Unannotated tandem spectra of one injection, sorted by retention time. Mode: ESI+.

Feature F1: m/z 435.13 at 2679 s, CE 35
273.07 100 | 417.12 4

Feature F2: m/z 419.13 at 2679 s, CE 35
383.19 100 | 401.06 98 | 339.11 24 | 315.12 18 | 273.12 13 | 263.12 10 | 281.07 5 | 365.16 4

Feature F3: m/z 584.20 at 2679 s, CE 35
422.11 100 | 566.18 53 | 274.03 42 | 316.29 38 | 386.26 32 | 404.11 24 | 268.14 20 | 433.13 19 | 460.30 19 | 384.03 17

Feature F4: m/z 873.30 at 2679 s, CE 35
829.29 100 | 405.07 90 | 779.33 79 | 855.50 77 | 787.00 56 | 702.72 49 | 642.29 42 | 312.99 42 | 629.34 38 | 633.08 38

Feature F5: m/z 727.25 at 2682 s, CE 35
709.07 100 | 529.14 94 | 443.17 78 | 691.02 64 | 510.99 52 | 460.98 51 | 527.08 34 | 547.10 33 | 419.17 31 | 545.10 31

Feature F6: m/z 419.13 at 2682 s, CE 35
383.11 100 | 401.11 90 | 339.07 22 | 315.17 15 | 263.13 9 | 273.09 9 | 281.08 4 | 365.05 4

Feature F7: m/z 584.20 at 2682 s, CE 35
421.32 100 | 422.22 44 | 462.03 42 | 567.65 40 | 566.00 34 | 437.00 34 | 419.03 32 | 420.07 31 | 273.97 22 | 438.02 20

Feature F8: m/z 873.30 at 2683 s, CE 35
405.35 100 | 855.40 51 | 652.58 44 | 309.04 44 | 675.41 42 | 566.93 38 | 745.62 38 | 733.32 37 | 629.27 37 | 582.81 33

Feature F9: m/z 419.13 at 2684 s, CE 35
383.10 100 | 401.07 98 | 339.13 25 | 315.07 19 | 263.10 13 | 273.06 8 | 281.06 6 | 365.21 4 | 195.02 3 | 297.22 3

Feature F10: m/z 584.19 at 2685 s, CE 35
420.22 100 | 422.19 72 | 421.40 56 | 548.07 55 | 402.20 55 | 566.02 53 | 567.31 45 | 437.07 42 | 419.50 31 | 404.17 31

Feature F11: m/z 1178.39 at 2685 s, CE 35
616.27 100 | 1015.27 68 | 896.39 59 | 748.43 37 | 1016.39 35 | 1160.33 24 | 854.37 20 | 1178.77 10

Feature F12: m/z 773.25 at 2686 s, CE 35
695.57 100 | 755.23 16 | 465.12 15 | 627.13 14 | 447.15 13 | 754.25 12 | 689.60 11 | 611.21 9 | 411.18 8 | 577.22 8

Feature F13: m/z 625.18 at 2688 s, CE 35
317.08 100 | 479.03 19 | 462.66 3

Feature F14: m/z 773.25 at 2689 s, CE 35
695.53 100 | 754.79 34 | 465.09 25 | 447.18 21 | 574.97 15 | 755.57 14 | 626.27 13 | 577.15 13 | 737.27 12 | 627.11 12

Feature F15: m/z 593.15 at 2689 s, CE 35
429.66 100 | 431.12 89 | 515.04 83 | 575.46 72 | 469.12 61 | 578.32 52 | 168.98 44 | 503.20 44 | 230.12 44 | 413.08 40

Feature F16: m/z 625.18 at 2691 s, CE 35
317.09 100 | 479.02 18

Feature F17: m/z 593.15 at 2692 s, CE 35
438.81 100 | 574.67 86 | 575.37 77 | 431.28 44 | 359.21 29 | 447.30 23 | 473.15 21 | 247.05 20 | 592.97 19 | 469.19 18

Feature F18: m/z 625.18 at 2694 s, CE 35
317.09 100 | 479.05 20

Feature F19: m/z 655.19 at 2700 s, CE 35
347.10 100 | 508.89 20

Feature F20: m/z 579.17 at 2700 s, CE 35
433.06 100 | 271.05 14

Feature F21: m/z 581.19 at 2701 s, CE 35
435.08 100 | 434.05 43 | 419.06 27 | 436.07 24 | 433.02 19 | 273.10 12 | 417.11 11 | 420.06 9 | 563.04 8 | 545.02 7

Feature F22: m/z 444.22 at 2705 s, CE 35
426.25 100 | 264.86 76 | 247.21 62 | 363.14 26 | 399.23 21 | 345.06 13 | 229.15 12 | 397.25 12 | 408.37 11 | 360.20 10

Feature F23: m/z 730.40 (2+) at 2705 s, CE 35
722.11 100 | 673.44 6 | 674.08 5 | 1087.57 4 | 686.34 3 | 544.53 3

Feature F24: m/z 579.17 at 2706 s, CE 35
433.07 100 | 271.06 13

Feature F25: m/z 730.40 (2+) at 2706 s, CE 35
722.19 100 | 723.03 10 | 673.70 9 | 713.20 5 | 544.59 3

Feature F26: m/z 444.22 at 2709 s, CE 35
264.94 100 | 426.16 84 | 426.97 63 | 310.35 21 | 195.35 16 | 386.34 12 | 411.43 9 | 247.15 9 | 362.38 7 | 409.02 7

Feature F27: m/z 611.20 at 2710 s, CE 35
303.08 100 | 449.15 98 | 593.13 61 | 464.99 60 | 447.09 49 | 575.06 48 | 304.21 34 | 430.98 28 | 557.08 20 | 592.48 18

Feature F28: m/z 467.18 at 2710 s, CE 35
305.09 100 | 449.09 69 | 393.06 58 | 375.10 47 | 304.43 39 | 303.14 19 | 431.02 16 | 290.92 12 | 187.98 12 | 230.98 10

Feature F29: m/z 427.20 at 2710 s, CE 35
409.22 100 | 367.12 17 | 379.34 14 | 313.26 11 | 381.05 11 | 391.17 10 | 397.04 10 | 201.38 8 | 410.33 8 | 418.23 7

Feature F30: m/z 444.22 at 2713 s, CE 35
265.01 100 | 426.43 86 | 427.18 35 | 247.05 14 | 358.30 14 | 408.29 13 | 348.70 13 | 412.21 12 | 161.92 11 | 296.40 9

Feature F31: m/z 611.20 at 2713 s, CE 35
449.19 100 | 303.17 93 | 575.25 75 | 593.20 74 | 465.03 65 | 447.11 50 | 304.08 35 | 431.18 25 | 557.12 22 | 345.28 19

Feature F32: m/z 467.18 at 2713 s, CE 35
305.18 100 | 448.83 65 | 304.42 44 | 393.23 41 | 217.18 24 | 385.97 19 | 265.23 16 | 375.07 14 | 360.87 14 | 458.38 14

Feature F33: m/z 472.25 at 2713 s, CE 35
247.04 100 | 264.87 61 | 229.11 15 | 187.00 5 | 201.16 4

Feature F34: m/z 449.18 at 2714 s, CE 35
287.13 100

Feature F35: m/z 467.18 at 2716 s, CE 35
449.12 100 | 305.09 75 | 393.03 36 | 375.19 30 | 262.99 14 | 439.34 10 | 467.09 10 | 303.94 9 | 430.89 9 | 450.20 8

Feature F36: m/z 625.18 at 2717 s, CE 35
479.09 100 | 317.08 32 | 463.15 6

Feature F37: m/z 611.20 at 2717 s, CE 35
593.15 100 | 449.02 89 | 303.05 82 | 465.07 66 | 575.11 50 | 447.20 27 | 430.97 24 | 413.19 19 | 557.03 19 | 304.18 18

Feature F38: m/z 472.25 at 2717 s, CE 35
247.09 100 | 264.93 82 | 229.12 22 | 203.15 5 | 201.12 4 | 436.42 3 | 310.21 3

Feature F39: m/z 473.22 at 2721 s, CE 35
427.18 100 | 369.32 42 | 455.23 42 | 411.24 31 | 437.29 29 | 413.23 25 | 429.21 15 | 367.25 13 | 393.28 11 | 409.30 10

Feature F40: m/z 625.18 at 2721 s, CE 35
479.10 100 | 317.11 27 | 463.17 6

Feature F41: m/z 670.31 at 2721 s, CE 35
473.16 100 | 427.10 16 | 411.17 9 | 429.22 8 | 455.13 8 | 413.24 7 | 437.25 6 | 369.29 4 | 377.27 4 | 634.58 3

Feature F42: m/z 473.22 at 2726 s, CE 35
427.26 100 | 369.21 48 | 455.06 47 | 411.29 34 | 413.19 34 | 437.24 31 | 429.34 18 | 409.29 16 | 367.21 12 | 393.22 12

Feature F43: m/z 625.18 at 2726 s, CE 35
479.09 100 | 317.11 26 | 463.27 5

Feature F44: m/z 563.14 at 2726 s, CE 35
329.06 100 | 545.10 26 | 438.98 23 | 247.11 21 | 353.14 14 | 420.98 14 | 311.03 12 | 177.01 12 | 527.20 10 | 395.13 9

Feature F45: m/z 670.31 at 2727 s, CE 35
473.18 100 | 427.29 13 | 429.24 8 | 413.14 7 | 455.28 7 | 411.26 7 | 437.29 5 | 369.14 5 | 367.21 3 | 409.16 3

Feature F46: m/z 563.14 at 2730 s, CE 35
329.16 100 | 545.05 27 | 439.12 25 | 247.00 22 | 421.13 16 | 353.18 15 | 177.02 13 | 395.14 11 | 311.18 9 | 371.03 8

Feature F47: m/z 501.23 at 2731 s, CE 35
235.13 100 | 483.16 30 | 177.11 23 | 253.16 18 | 465.29 5

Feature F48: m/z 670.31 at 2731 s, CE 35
473.16 100 | 427.12 14 | 429.24 9 | 455.08 7 | 413.19 6 | 437.24 5 | 411.30 5 | 369.23 4 | 409.36 3

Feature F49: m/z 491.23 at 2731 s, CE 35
473.09 100 | 455.20 34 | 431.00 29 | 445.31 10 | 429.26 6 | 385.25 5 | 305.11 5 | 431.71 3

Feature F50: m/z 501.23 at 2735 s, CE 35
235.12 100 | 483.24 23 | 177.03 23 | 253.19 10 | 482.64 5 | 230.87 4 | 465.11 4

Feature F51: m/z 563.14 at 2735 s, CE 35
329.12 100 | 439.03 24 | 247.06 23 | 545.09 21 | 421.04 16 | 395.07 15 | 311.17 14 | 353.10 12 | 176.97 12 | 368.96 8

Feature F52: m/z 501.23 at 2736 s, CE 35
236.12 100 | 235.17 85 | 484.33 44 | 178.13 17 | 254.20 17 | 177.03 17 | 483.56 15 | 253.17 11 | 466.28 8 | 230.83 4

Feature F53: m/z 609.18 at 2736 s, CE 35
463.10 100 | 301.13 15

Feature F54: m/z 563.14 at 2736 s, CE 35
329.11 100 | 330.12 33 | 545.19 32 | 247.04 28 | 421.11 25 | 439.01 24 | 546.15 20 | 353.21 14 | 371.28 13 | 395.16 12

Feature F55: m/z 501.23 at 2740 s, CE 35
235.10 100 | 483.09 26 | 177.01 22 | 253.18 10 | 465.16 4

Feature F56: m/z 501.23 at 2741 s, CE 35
236.11 100 | 235.15 71 | 484.11 44 | 177.03 20 | 178.10 16 | 254.24 12 | 466.05 9 | 253.14 6 | 483.44 5 | 218.17 4

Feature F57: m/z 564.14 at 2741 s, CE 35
329.21 100 | 247.00 34 | 439.05 32 | 330.19 30 | 545.22 27 | 421.21 17 | 546.17 17 | 248.15 16 | 353.07 15 | 440.10 15

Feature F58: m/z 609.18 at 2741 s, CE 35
463.07 100 | 301.10 15

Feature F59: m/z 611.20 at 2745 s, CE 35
449.10 100 | 575.07 59 | 447.07 53 | 465.15 49 | 303.09 48 | 592.97 36 | 431.06 31 | 345.19 20 | 557.14 20 | 489.15 19

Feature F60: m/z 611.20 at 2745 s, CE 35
449.03 100 | 464.95 77 | 575.09 66 | 447.10 63 | 592.98 53 | 303.09 38 | 431.02 29 | 557.13 20 | 489.08 19 | 345.18 19

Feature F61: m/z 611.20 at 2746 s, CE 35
451.08 100 | 467.04 87 | 449.10 80 | 576.96 54 | 595.18 41 | 432.73 27 | 465.92 27 | 304.20 26 | 303.13 25 | 559.25 22

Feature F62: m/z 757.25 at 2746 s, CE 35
473.21 100 | 559.05 99 | 739.10 95 | 541.05 94 | 576.95 79 | 449.08 68 | 490.98 57 | 721.16 57 | 595.08 48 | 634.99 36

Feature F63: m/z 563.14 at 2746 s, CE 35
329.21 100 | 330.21 70 | 247.10 41 | 546.26 32 | 438.95 24 | 440.23 23 | 547.24 19 | 177.04 17 | 422.13 15 | 396.15 15

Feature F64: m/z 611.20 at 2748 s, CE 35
449.10 100 | 447.15 56 | 575.08 53 | 465.10 49 | 303.11 49 | 593.03 44 | 431.16 26 | 345.18 22 | 557.18 21 | 489.11 21

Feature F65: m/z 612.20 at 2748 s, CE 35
449.05 100 | 464.98 64 | 447.10 58 | 575.11 49 | 303.21 48 | 592.94 39 | 431.10 21 | 345.11 19 | 489.11 16 | 557.08 15

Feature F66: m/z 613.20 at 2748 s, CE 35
448.97 100 | 467.13 96 | 577.03 78 | 305.27 61 | 448.10 58 | 451.19 44 | 466.00 42 | 485.17 32 | 595.66 31 | 491.62 28

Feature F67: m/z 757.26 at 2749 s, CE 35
559.05 100 | 541.02 90 | 473.15 71 | 577.06 60 | 490.90 59 | 449.02 54 | 594.94 41 | 721.08 40 | 575.08 35 | 739.34 32

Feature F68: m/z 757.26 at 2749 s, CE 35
559.12 100 | 449.02 86 | 576.91 85 | 473.20 80 | 491.00 74 | 541.07 64 | 738.94 55 | 720.97 47 | 595.07 41 | 575.18 35

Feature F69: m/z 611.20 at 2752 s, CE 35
449.08 100 | 465.00 73 | 447.08 63 | 303.08 53 | 575.08 52 | 592.94 44 | 431.13 27 | 345.06 23 | 489.15 22 | 557.10 16

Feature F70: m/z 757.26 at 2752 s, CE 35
559.19 100 | 577.11 55 | 541.16 54 | 473.12 44 | 448.92 43 | 557.06 37 | 595.06 35 | 490.93 32 | 739.07 31 | 721.36 27

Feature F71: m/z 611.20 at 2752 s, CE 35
449.21 100 | 467.10 85 | 451.17 61 | 595.12 46 | 305.22 34 | 577.21 32 | 576.58 32 | 450.09 29 | 433.23 28 | 448.45 23

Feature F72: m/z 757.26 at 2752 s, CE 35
559.19 100 | 739.04 82 | 577.02 76 | 541.08 75 | 490.96 73 | 473.16 71 | 449.00 69 | 594.92 54 | 721.07 46 | 557.13 44

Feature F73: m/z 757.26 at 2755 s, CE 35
560.16 100 | 740.15 61 | 542.13 55 | 474.21 43 | 721.90 37 | 558.15 32 | 492.01 31 | 541.04 31 | 578.07 29 | 473.10 24

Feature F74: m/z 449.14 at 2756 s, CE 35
431.08 100 | 413.20 99 | 369.14 33 | 345.15 16 | 263.09 15 | 281.00 7 | 219.07 6 | 395.23 6 | 303.19 5 | 327.15 5

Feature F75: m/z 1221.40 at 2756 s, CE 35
1089.92 100 | 990.22 46 | 878.01 30 | 977.85 24 | 890.18 18 | 1108.62 10 | 1090.57 6 | 845.82 6 | 666.01 5 | 645.92 5

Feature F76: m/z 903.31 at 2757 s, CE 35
551.69 100 | 757.48 82

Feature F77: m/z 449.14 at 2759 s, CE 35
413.16 100 | 431.12 92 | 369.11 36 | 263.07 22 | 345.18 20 | 281.03 8 | 195.05 6 | 395.20 5 | 303.21 5 | 315.21 4

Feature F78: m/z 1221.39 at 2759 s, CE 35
1090.09 100 | 990.03 63 | 978.08 35 | 878.29 20 | 890.18 14 | 866.05 8 | 646.07 7 | 778.07 6 | 1069.79 4 | 878.90 4

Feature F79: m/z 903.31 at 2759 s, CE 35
845.65 100 | 457.27 75 | 817.53 23

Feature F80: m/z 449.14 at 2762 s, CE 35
431.08 100 | 413.12 99 | 369.19 31 | 263.08 22 | 345.13 22 | 281.04 8 | 195.09 6 | 327.17 6 | 219.03 6 | 303.15 5

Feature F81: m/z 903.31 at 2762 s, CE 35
903.69 100 | 705.18 65 | 534.07 53

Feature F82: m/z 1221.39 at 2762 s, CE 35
1090.06 100 | 990.15 58 | 977.98 44 | 778.11 18 | 878.25 11 | 890.12 9 | 765.97 8 | 755.02 5 | 970.05 4 | 857.99 4

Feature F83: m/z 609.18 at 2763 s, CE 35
463.13 100 | 301.10 13

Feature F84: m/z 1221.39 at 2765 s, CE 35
1089.93 100 | 989.99 84 | 1091.03 47 | 877.93 35 | 977.89 35 | 889.93 14 | 777.94 13 | 1070.11 11 | 668.29 10 | 778.83 10

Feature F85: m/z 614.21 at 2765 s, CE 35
307.46 100 | 596.03 50 | 578.13 29 | 449.44 29 | 465.72 22 | 333.41 21 | 447.29 20 | 450.45 18 | 197.15 17 | 308.39 16

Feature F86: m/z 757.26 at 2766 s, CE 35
741.31 100 | 740.41 95 | 561.19 86 | 451.13 80 | 722.84 78 | 579.21 74 | 560.05 65 | 559.29 59 | 542.62 58 | 473.90 53

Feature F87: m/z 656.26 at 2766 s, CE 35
610.85 100 | 449.19 38 | 303.10 16 | 448.57 8 | 465.04 8 | 430.94 7 | 345.23 4

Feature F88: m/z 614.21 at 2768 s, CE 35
596.04 100 | 576.21 59 | 307.35 49 | 521.27 36 | 450.06 21 | 346.33 21 | 599.27 21 | 468.31 20 | 571.44 20 | 555.26 17

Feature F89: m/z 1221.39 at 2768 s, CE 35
1090.02 100 | 989.96 36 | 978.12 29 | 1091.12 28 | 877.98 23 | 890.15 19 | 991.16 14 | 778.11 7 | 867.12 6 | 554.13 6

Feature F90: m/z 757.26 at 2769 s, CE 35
577.33 100 | 543.09 98 | 741.24 88 | 542.12 65 | 595.36 45 | 699.69 43 | 560.94 42 | 541.19 39 | 578.33 38 | 635.36 36

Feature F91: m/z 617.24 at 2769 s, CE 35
599.03 100 | 375.01 46 | 392.88 46 | 539.27 26 | 309.34 19 | 467.12 19 | 410.98 19 | 455.07 18 | 427.06 15 | 335.58 14

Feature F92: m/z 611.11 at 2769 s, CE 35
449.07 100 | 465.08 87 | 575.10 82 | 447.11 76 | 303.10 61 | 592.98 54 | 345.15 32 | 557.03 31 | 431.13 25 | 489.15 25

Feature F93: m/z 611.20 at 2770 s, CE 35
449.14 100 | 447.16 63 | 575.16 62 | 303.13 59 | 465.07 59 | 593.13 43 | 431.16 33 | 557.21 24 | 489.08 20 | 345.12 19

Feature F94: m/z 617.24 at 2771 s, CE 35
599.17 100 | 393.07 64 | 375.05 25 | 455.32 18 | 581.01 15 | 539.24 12 | 557.58 11 | 357.14 9 | 335.47 9 | 598.34 8

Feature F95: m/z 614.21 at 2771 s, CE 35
451.13 100 | 578.14 100 | 304.49 93 | 452.03 83 | 551.26 64 | 596.36 56 | 468.15 52 | 307.15 46 | 303.19 44 | 305.41 39

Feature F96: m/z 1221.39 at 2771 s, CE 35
1090.12 100 | 990.01 37 | 890.12 23 | 978.02 23 | 878.09 23 | 778.20 16 | 979.01 14 | 1213.02 12 | 991.01 9 | 1090.92 7

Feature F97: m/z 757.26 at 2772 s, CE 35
741.14 100 | 698.28 33 | 728.03 27 | 594.47 26 | 414.56 25 | 415.21 22 | 740.17 21 | 495.98 20 | 637.37 18 | 419.19 16

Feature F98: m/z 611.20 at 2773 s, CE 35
449.05 100 | 575.18 58 | 303.08 56 | 465.16 52 | 447.11 50 | 592.97 42 | 431.12 29 | 557.12 23 | 345.15 18 | 489.12 18

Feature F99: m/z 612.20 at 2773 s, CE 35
449.07 100 | 464.94 97 | 447.09 76 | 303.16 57 | 575.06 55 | 592.92 40 | 489.18 31 | 431.00 27 | 345.17 25 | 557.11 18

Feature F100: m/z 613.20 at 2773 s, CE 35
449.05 100 | 451.18 92 | 467.12 90 | 577.04 77 | 595.19 72 | 450.18 63 | 432.99 59 | 491.05 42 | 303.24 39 | 305.31 39

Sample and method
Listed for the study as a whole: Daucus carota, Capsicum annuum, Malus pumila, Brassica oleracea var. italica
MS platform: LTQ-FT (Thermo Fisher Scientific)
Sample: organism: Citrus sinensis; isolate: KDRI2022_SE62_KP011; tissue: peeled fruit
Title: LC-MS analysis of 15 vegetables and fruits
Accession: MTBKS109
